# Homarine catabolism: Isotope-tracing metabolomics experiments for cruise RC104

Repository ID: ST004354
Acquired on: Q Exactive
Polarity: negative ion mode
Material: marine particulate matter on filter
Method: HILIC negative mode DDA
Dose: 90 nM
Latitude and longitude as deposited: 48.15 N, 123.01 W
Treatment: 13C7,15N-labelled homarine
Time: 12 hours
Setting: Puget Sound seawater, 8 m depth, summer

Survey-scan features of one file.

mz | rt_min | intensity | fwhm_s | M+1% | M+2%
157.0245 | 24.71 | 7.3e4 | 25 | - | -
100.0220 | 24.71 | 7.0e4 | 33 | - | -
93.0193 | 24.71 | 5.2e4 | 6 | - | -
90.9901 | 24.72 | 8.4e4 | 24 | - | -
103.0024 | 24.72 | 7.8e4 | 52 | - | -
98.0428 | 24.72 | 6.8e4 | 36 | - | -
124.9980 | 24.72 | 6.0e4 | 40 | - | -
131.0449 | 24.74 | 8.0e4 | 11 | - | -
121.0283 | 24.74 | 7.5e4 | 35 | - | -
144.0192 | 24.74 | 7.2e4 | 34 | - | -
288.9198 | 24.74 | 5.3e4 | 10 | - | -
133.0590 | 24.76 | 6.2e4 | 7 | - | -
353.8951 | 24.76 | 6.0e4 | 7 | - | -
126.0661 | 24.77 | 8.5e4 | 6 | - | -
99.0075 | 24.77 | 8.1e4 | 23 | - | -
261.9174 | 24.77 | 7.5e4 | 7 | - | -
206.9367 | 24.77 | 6.9e4 | 27 | - | -
208.0722 | 24.77 | 6.1e4 | 41 | - | -
108.0078 | 24.79 | 7.5e4 | 6 | - | -
118.0133 | 24.79 | 7.4e4 | 30 | - | -
419.8670 | 24.79 | 6.2e4 | 16 | - | -
500.8150 | 24.80 | 7.1e4 | 22 | - | -
105.0181 | 24.80 | 6.2e4 | 11 | - | -
284.9051 | 24.82 | 7.3e4 | 8 | - | -
188.0457 | 24.83 | 7.8e4 | 5 | - | -
128.0090 | 24.83 | 7.6e4 | 7 | - | -
164.0819 | 24.83 | 7.2e4 | 89 | - | -
97.0111 | 24.83 | 6.9e4 | 42 | - | -
229.9504 | 24.87 | 8.1e4 | 7 | - | -
219.0518 | 24.87 | 6.1e4 | 6 | - | -
454.3517 | 24.88 | 8.4e4 | 9 | - | -
251.9191 | 24.90 | 7.9e4 | 16 | - | -
